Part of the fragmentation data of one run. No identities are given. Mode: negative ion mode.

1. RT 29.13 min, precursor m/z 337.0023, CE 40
[105.9552,0.05]; [121.9943,0.32]; [134.9909,1.00]; [135.0376,0.05]; [157.0085,0.26]; [164.9964,0.64]; [178.9861,0.23]; [186.2038,0.04]; [196.8487,0.18]; [199.0057,0.05]; [205.8416,0.15]; [207.8266,0.05]; [207.9670,0.05]; [210.0882,0.08]; [240.9854,0.62]; [249.0200,0.99]; [250.2091,0.06]; [255.7608,0.59]; [255.7906,0.11]; [259.2423,0.14]; [331.0715,0.06]; [332.3111,0.59]

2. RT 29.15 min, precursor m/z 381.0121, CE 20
[126.9452,0.06]; [137.0066,0.73]; [141.9519,0.06]; [158.0546,0.08]; [161.2084,0.08]; [162.9966,1.00]; [167.1104,0.12]; [188.9958,0.93]; [221.0013,0.11]; [244.9718,0.64]; [252.8945,0.07]; [261.1154,0.06]; [263.0068,0.32]; [267.7298,0.06]; [273.0002,0.55]; [281.7772,0.14]; [284.1706,0.06]; [290.9823,0.41]; [304.7795,0.07]; [332.9802,0.83]; [340.9691,0.74]; [344.7034,0.08]

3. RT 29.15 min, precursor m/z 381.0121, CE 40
[116.9910,0.09]; [127.0392,0.54]; [131.9488,0.17]; [141.8392,0.16]; [164.9875,1.00]; [165.0316,0.12]; [166.0559,0.09]; [184.0309,0.44]; [185.0059,0.08]; [199.7991,0.12]; [207.8868,0.07]; [223.8157,0.12]; [228.9883,0.35]; [230.1746,0.13]; [248.2004,0.08]; [263.1474,0.08]; [264.2370,0.18]; [290.9506,0.22]; [337.9258,0.08]; [340.9791,0.43]; [349.7751,0.07]; [364.3191,0.09]

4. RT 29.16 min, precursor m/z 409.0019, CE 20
[117.9633,0.07]; [178.1545,0.07]; [185.8415,0.07]; [195.9911,0.08]; [209.9471,0.07]; [224.9930,0.08]; [238.9171,0.10]; [245.0036,0.36]; [252.0659,0.07]; [252.9830,0.17]; [262.9912,0.69]; [299.1558,0.08]; [304.9807,1.00]; [308.9951,0.46]; [320.9992,0.38]; [375.1087,0.82]; [388.2784,0.08]; [389.2656,0.14]; [389.4166,0.11]; [389.6808,0.09]; [402.0033,0.07]; [403.4685,0.10]

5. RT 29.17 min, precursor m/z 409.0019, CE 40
[106.9969,0.11]; [157.8776,0.16]; [166.0739,0.06]; [188.7918,0.32]; [202.9830,0.95]; [217.0018,0.11]; [217.0487,0.07]; [229.0128,0.29]; [236.2219,0.06]; [242.1469,0.07]; [242.9825,1.00]; [264.9899,0.58]; [271.9977,0.52]; [276.8802,0.08]; [298.9745,0.13]; [302.8529,0.08]; [323.0737,0.12]; [337.8302,0.07]; [338.0539,0.08]; [340.1987,0.08]; [360.2824,0.06]; [360.9690,0.08]

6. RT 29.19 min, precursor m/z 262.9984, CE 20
[122.0114,0.07]; [152.0074,0.05]; [153.0594,0.05]; [154.8453,0.03]; [168.0961,0.05]; [176.1047,0.06]; [178.1669,0.04]; [193.8747,0.03]; [194.9849,1.00]; [195.0296,0.07]; [199.1578,0.07]; [204.0498,0.05]; [205.8729,0.03]; [211.1477,0.03]; [214.9947,0.35]; [217.7510,0.05]; [223.0006,0.65]; [240.7423,0.04]; [242.9874,0.61]; [244.8650,0.08]; [254.9499,0.04]; [260.7447,0.04]

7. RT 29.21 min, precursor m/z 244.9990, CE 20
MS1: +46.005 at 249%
[104.9928,1.00]; [110.9381,0.06]; [122.8924,0.05]; [127.9696,0.08]; [130.8528,0.04]; [130.9363,0.06]; [156.9899,0.45]; [158.0506,0.09]; [176.9917,0.05]; [177.9643,0.10]; [178.9652,0.05]; [178.9873,0.69]; [184.9515,0.09]; [184.9852,0.66]; [187.9852,0.06]; [216.9850,0.40]; [217.2434,0.08]; [224.8415,0.04]; [229.7634,0.08]; [230.8291,0.08]; [231.0494,0.19]; [240.8826,0.05]

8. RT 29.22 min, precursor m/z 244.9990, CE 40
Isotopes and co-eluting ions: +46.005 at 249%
[105.0423,0.07]; [106.8639,0.09]; [108.9924,1.00]; [115.9717,0.09]; [125.9404,0.12]; [135.9443,0.06]; [137.8255,0.06]; [149.0132,0.08]; [149.0429,0.11]; [154.8669,0.07]; [168.1566,0.69]; [183.1262,0.10]; [187.0711,0.13]; [190.8557,0.07]; [197.0488,0.10]; [197.1659,0.16]; [208.1074,0.07]; [222.0559,0.07]; [224.0654,0.18]; [230.9084,0.08]; [231.0141,0.12]; [239.1913,0.07]

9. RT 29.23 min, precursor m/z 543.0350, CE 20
[168.9937,0.24]; [210.0027,0.55]; [264.9869,0.97]; [272.9937,0.45]; [291.0082,0.46]; [294.9988,0.85]; [302.9844,0.60]; [319.0080,0.49]; [333.9969,0.13]; [335.0150,0.52]; [352.9836,0.50]; [355.0159,1.00]; [362.9930,0.63]; [367.2088,0.13]; [374.7929,0.29]; [378.9922,0.79]; [388.9870,0.37]; [401.2460,0.26]; [435.7936,0.18]; [454.5381,0.26]; [455.0190,0.66]; [456.9850,0.48]

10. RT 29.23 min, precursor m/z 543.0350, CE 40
[156.9905,0.92]; [166.9900,0.48]; [223.0182,0.29]; [224.9939,0.72]; [230.0797,0.12]; [237.0102,0.28]; [240.9895,0.50]; [252.9888,0.65]; [270.9986,0.51]; [291.0226,0.36]; [303.0220,0.20]; [305.0042,0.38]; [314.9892,0.48]; [321.0139,0.64]; [325.9814,0.60]; [338.1626,0.11]; [340.1089,0.13]; [340.9826,0.41]; [349.0148,0.73]; [358.9308,0.11]; [397.9781,1.00]; [512.6085,0.12]

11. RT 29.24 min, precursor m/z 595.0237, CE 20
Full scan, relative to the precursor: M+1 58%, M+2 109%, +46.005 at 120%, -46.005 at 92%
[112.9860,1.00]; [185.0217,0.63]; [230.9896,0.93]; [242.9823,0.92]; [252.9941,0.97]; [285.0095,0.55]; [309.0012,0.97]; [319.0015,0.40]; [328.9962,0.34]; [333.0805,0.57]; [337.0059,0.47]; [342.9803,0.86]; [343.0157,0.41]; [370.9853,0.55]; [384.9671,0.67]; [401.0241,0.68]; [422.9901,0.75]; [431.9800,0.58]; [446.9948,0.48]; [472.9798,0.59]; [478.1766,0.39]; [590.8431,0.35]

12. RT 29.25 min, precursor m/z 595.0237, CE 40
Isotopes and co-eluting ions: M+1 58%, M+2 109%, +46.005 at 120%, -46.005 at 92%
[118.9927,0.71]; [162.9979,0.65]; [213.0322,0.89]; [216.9790,0.46]; [224.9905,0.46]; [270.0045,0.27]; [278.0204,0.68]; [280.9905,0.43]; [291.0061,0.44]; [292.9769,0.39]; [302.9987,0.70]; [309.9810,0.89]; [315.0014,1.00]; [316.9850,0.60]; [317.1293,0.62]; [323.0080,0.68]; [346.9925,0.53]; [370.9950,0.87]; [398.9837,0.40]; [403.0007,0.86]; [492.8869,0.25]; [560.9836,0.40]

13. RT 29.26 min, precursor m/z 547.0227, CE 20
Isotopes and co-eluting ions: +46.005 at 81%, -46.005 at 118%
[169.0260,0.14]; [174.1998,0.12]; [258.9522,0.67]; [280.9813,0.50]; [286.2963,0.13]; [295.0045,0.32]; [306.9809,0.41]; [312.9868,0.25]; [313.0236,0.21]; [343.0087,0.66]; [345.0154,0.50]; [362.9851,0.59]; [363.9917,0.31]; [364.9900,0.24]; [365.0168,0.60]; [394.9733,0.36]; [403.0031,0.97]; [403.6990,0.36]; [443.0094,0.32]; [456.3405,0.24]; [488.7507,0.19]; [532.6616,1.00]

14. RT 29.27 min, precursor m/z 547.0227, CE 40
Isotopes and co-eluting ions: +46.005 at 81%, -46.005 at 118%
[116.9947,0.61]; [146.9859,0.74]; [154.9929,0.28]; [226.9928,0.45]; [252.9978,0.47]; [260.9355,0.98]; [262.9906,1.00]; [266.9828,0.40]; [268.9850,0.42]; [272.9743,0.43]; [276.9848,0.35]; [285.0137,0.85]; [300.9874,0.53]; [311.9746,0.94]; [335.7438,0.34]; [342.9748,0.41]; [354.9794,0.38]; [358.9904,0.38]; [359.0124,0.44]; [362.9799,0.44]; [421.0089,0.48]; [456.3448,0.50]

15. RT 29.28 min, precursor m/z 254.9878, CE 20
[104.0612,0.07]; [112.1093,0.04]; [121.9960,0.04]; [123.9623,0.08]; [136.9636,0.10]; [137.0328,0.06]; [140.0349,0.83]; [171.7990,0.05]; [184.9805,0.53]; [186.9807,0.05]; [201.0316,0.04]; [207.0132,1.00]; [207.0720,0.04]; [207.9514,0.05]; [211.9315,0.06]; [213.8592,0.05]; [215.9693,0.04]; [228.7421,0.06]; [245.0881,0.04]; [246.8384,0.05]; [250.9273,0.07]; [252.3088,0.05]

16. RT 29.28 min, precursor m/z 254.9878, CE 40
[108.0496,0.13]; [112.9428,0.09]; [118.9130,0.07]; [135.0216,0.07]; [140.9951,1.00]; [144.0723,0.06]; [156.1459,0.07]; [158.8029,0.07]; [167.8161,0.23]; [169.2204,0.07]; [180.1929,0.22]; [188.1873,0.62]; [203.7817,0.17]; [217.7715,0.06]; [221.9316,0.08]; [225.2431,0.09]; [229.0045,0.08]; [232.2575,0.09]; [239.0784,0.08]; [240.2679,0.06]; [243.0184,0.05]; [243.0784,0.24]

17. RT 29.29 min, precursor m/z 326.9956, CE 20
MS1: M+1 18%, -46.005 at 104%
[104.8465,0.17]; [122.0498,0.06]; [146.8229,0.07]; [154.9877,0.97]; [155.0183,0.08]; [155.0400,0.05]; [183.0102,0.90]; [196.7804,0.10]; [204.2573,1.00]; [206.8154,0.08]; [222.9947,0.14]; [238.9277,0.07]; [238.9980,0.35]; [239.0196,0.05]; [240.9766,0.32]; [252.7673,0.08]; [283.8308,0.06]; [303.3434,0.19]; [305.3289,1.00]; [306.9759,0.80]; [307.0018,0.52]; [323.2487,0.06]

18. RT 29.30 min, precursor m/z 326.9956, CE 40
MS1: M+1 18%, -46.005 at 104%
[101.9335,0.54]; [102.9993,0.72]; [103.0164,0.11]; [125.1574,0.07]; [127.1685,0.06]; [155.0098,1.00]; [155.8984,0.24]; [169.8134,0.07]; [173.0055,0.64]; [191.0242,0.11]; [219.2619,0.08]; [222.8545,0.07]; [222.9946,0.23]; [228.9911,0.78]; [251.0788,0.23]; [264.1466,0.10]; [265.9012,0.05]; [278.1950,0.16]; [294.7284,0.08]; [304.8351,0.06]; [309.8084,0.08]; [324.8133,0.07]

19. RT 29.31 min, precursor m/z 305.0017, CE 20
[107.9809,0.10]; [116.8520,0.12]; [116.9970,1.00]; [136.9555,0.08]; [141.0299,0.08]; [146.9535,0.08]; [156.8200,0.08]; [162.0881,0.08]; [170.1579,0.27]; [185.0225,0.11]; [187.9614,0.07]; [191.9143,0.07]; [192.9754,0.13]; [196.8923,0.06]; [201.0316,0.08]; [216.9879,0.96]; [218.9797,0.59]; [233.9561,0.06]; [237.0140,0.57]; [254.0126,0.07]; [261.2446,0.07]; [291.8348,0.07]

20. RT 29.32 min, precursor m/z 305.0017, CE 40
[115.0512,0.02]; [116.9960,1.00]; [120.0302,0.03]; [125.0408,0.05]; [134.0014,0.03]; [149.0025,0.38]; [157.1641,0.03]; [189.0067,0.03]; [189.7866,0.02]; [196.9989,0.18]; [201.1351,0.05]; [207.2456,0.03]; [209.8715,0.03]; [219.0046,0.02]; [219.2156,0.04]; [240.8341,0.02]; [251.9444,0.09]; [255.8111,0.03]; [255.8333,0.02]; [282.1114,0.03]; [284.9095,0.02]; [299.7996,0.04]

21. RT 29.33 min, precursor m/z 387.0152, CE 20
[119.1481,0.10]; [123.9197,0.10]; [130.1736,0.12]; [147.0083,0.36]; [177.0970,0.12]; [182.9887,0.94]; [189.1938,0.69]; [193.8893,0.11]; [201.7963,0.17]; [209.9571,0.18]; [222.9996,0.80]; [266.3322,0.11]; [267.9233,0.26]; [287.2618,0.31]; [298.9980,1.00]; [300.1006,0.12]; [301.1618,0.91]; [349.9376,0.10]; [356.3666,0.10]; [366.9779,0.57]; [373.2589,0.15]; [379.8295,0.10]

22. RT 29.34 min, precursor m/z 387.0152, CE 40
[105.0566,0.05]; [113.0315,0.06]; [182.8627,0.08]; [204.1102,0.16]; [206.9880,1.00]; [216.9939,0.38]; [230.9877,0.93]; [231.9874,0.04]; [239.1483,0.06]; [243.0097,0.22]; [244.9840,0.62]; [248.9954,0.51]; [272.9718,0.16]; [282.2515,0.04]; [286.9142,0.04]; [289.2274,0.06]; [290.9974,0.05]; [315.2972,0.04]; [317.3439,0.04]; [378.3552,0.08]; [379.2813,0.04]; [380.7113,0.11]

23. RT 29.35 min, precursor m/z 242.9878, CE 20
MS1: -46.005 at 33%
[108.9223,0.22]; [114.9953,0.07]; [139.9257,0.08]; [149.9758,0.06]; [154.1452,0.09]; [160.0892,0.13]; [160.9525,0.06]; [170.8343,0.07]; [175.9894,0.06]; [178.0616,0.09]; [183.0033,1.00]; [193.0043,0.07]; [193.1251,0.07]; [202.7655,0.11]; [203.1717,0.07]; [213.8541,0.09]; [215.2733,0.10]; [220.0795,0.10]; [222.7766,0.15]; [222.9635,0.11]; [224.8999,0.68]; [229.0946,0.14]

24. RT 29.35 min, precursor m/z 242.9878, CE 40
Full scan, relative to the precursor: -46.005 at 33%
[101.9722,0.05]; [116.9946,0.45]; [117.8651,0.03]; [119.0381,0.04]; [122.1458,0.08]; [124.0669,0.04]; [125.9873,0.13]; [130.0349,0.07]; [132.0926,0.04]; [139.0220,0.04]; [144.9458,0.03]; [154.0894,0.06]; [172.8808,0.04]; [172.9986,0.03]; [186.9332,0.03]; [188.8442,0.03]; [201.9495,0.04]; [210.8902,0.03]; [215.9999,0.03]; [235.7570,0.06]; [237.9556,1.00]; [238.0205,0.04]

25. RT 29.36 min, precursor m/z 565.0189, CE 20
[209.0254,0.35]; [266.9797,0.31]; [273.0400,0.62]; [282.9789,0.49]; [288.0052,0.58]; [312.9977,0.38]; [328.9822,0.60]; [350.9945,0.77]; [361.0068,0.48]; [361.0295,0.59]; [362.9809,0.80]; [381.0135,0.95]; [387.0114,0.31]; [390.9743,1.00]; [392.9906,0.44]; [400.9878,0.57]; [401.0165,0.41]; [419.0095,0.26]; [422.9668,0.34]; [423.0020,0.50]; [472.0185,0.33]; [505.0183,0.54]

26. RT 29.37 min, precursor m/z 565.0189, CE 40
[137.9541,0.13]; [153.0164,0.19]; [157.0726,0.13]; [174.9926,0.45]; [183.1827,0.12]; [215.2704,0.32]; [216.9886,0.52]; [256.9850,0.27]; [267.0027,0.66]; [270.9998,0.50]; [290.9980,0.47]; [300.9877,0.67]; [302.9871,0.34]; [314.9915,1.00]; [339.0367,0.49]; [341.0048,0.21]; [347.2874,0.70]; [369.0349,0.60]; [380.9774,0.42]; [381.0515,0.26]; [386.0049,0.94]; [402.9942,0.31]

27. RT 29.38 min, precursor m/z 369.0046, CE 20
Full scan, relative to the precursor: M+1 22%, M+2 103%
[109.9510,0.10]; [111.0182,0.18]; [153.8820,0.10]; [168.2043,0.31]; [192.2323,0.11]; [216.9870,0.79]; [222.9816,0.12]; [240.9837,0.46]; [246.2800,0.49]; [246.9975,1.00]; [257.2198,0.12]; [287.1142,0.10]; [299.0356,0.11]; [300.7153,0.14]; [307.7496,0.11]; [311.9355,0.13]; [313.0725,0.14]; [335.7629,0.13]; [340.2372,0.12]; [349.2356,0.15]; [351.9045,0.11]; [355.0551,0.10]

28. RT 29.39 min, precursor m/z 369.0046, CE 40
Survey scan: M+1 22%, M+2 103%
[100.9775,0.11]; [120.1636,0.10]; [152.9958,1.00]; [178.9951,0.77]; [185.0026,0.43]; [186.9807,0.08]; [189.8536,0.08]; [208.9847,0.42]; [210.8499,0.23]; [210.9710,0.17]; [219.8492,0.14]; [227.9803,0.09]; [232.9805,0.43]; [239.0308,0.27]; [240.9903,0.28]; [275.0551,0.08]; [296.8332,0.07]; [315.6616,0.08]; [328.9792,0.40]; [332.1250,0.09]; [358.0010,0.63]; [359.1680,0.07]

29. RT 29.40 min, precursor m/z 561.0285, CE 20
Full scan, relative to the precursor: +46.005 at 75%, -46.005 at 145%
[113.0025,0.29]; [122.9910,0.39]; [143.0710,0.39]; [159.0685,0.30]; [202.0349,0.48]; [244.9261,0.44]; [270.0565,0.58]; [279.0201,0.47]; [290.9819,0.47]; [355.1685,0.63]; [359.0098,0.56]; [391.9728,0.29]; [396.9881,1.00]; [411.0041,0.46]; [423.0170,0.51]; [433.0066,0.75]; [437.0249,0.30]; [440.9957,0.39]; [460.9868,0.31]; [465.0499,0.76]; [506.0343,0.42]; [527.3160,0.30]

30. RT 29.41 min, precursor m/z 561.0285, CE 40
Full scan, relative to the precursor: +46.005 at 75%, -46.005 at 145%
[104.8825,0.65]; [141.0587,0.36]; [173.9883,0.60]; [186.9781,0.29]; [199.0113,0.46]; [226.9902,0.46]; [240.9861,0.82]; [261.0309,0.68]; [269.0393,0.44]; [270.9711,0.69]; [287.0078,0.37]; [306.9826,0.20]; [310.2116,0.46]; [350.9862,0.64]; [356.9978,1.00]; [368.9972,0.55]; [374.9714,0.24]; [395.0186,0.18]; [396.9261,0.69]; [396.9650,0.57]; [517.1147,0.18]; [558.8033,0.19]

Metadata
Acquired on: Agilent 6560 Ion Mobility
Method: negative mode, DDA, reversed phase lipidomics
Run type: pooled QC
Sample: chromatography: Reversed phase; Thermo Hypersil GOLD aQ (100 x 2.1mm,1.9um); material: Kidney
Study: Hypertonic stress promotes intracellular lipid accumulation via glutamine anaplerosis
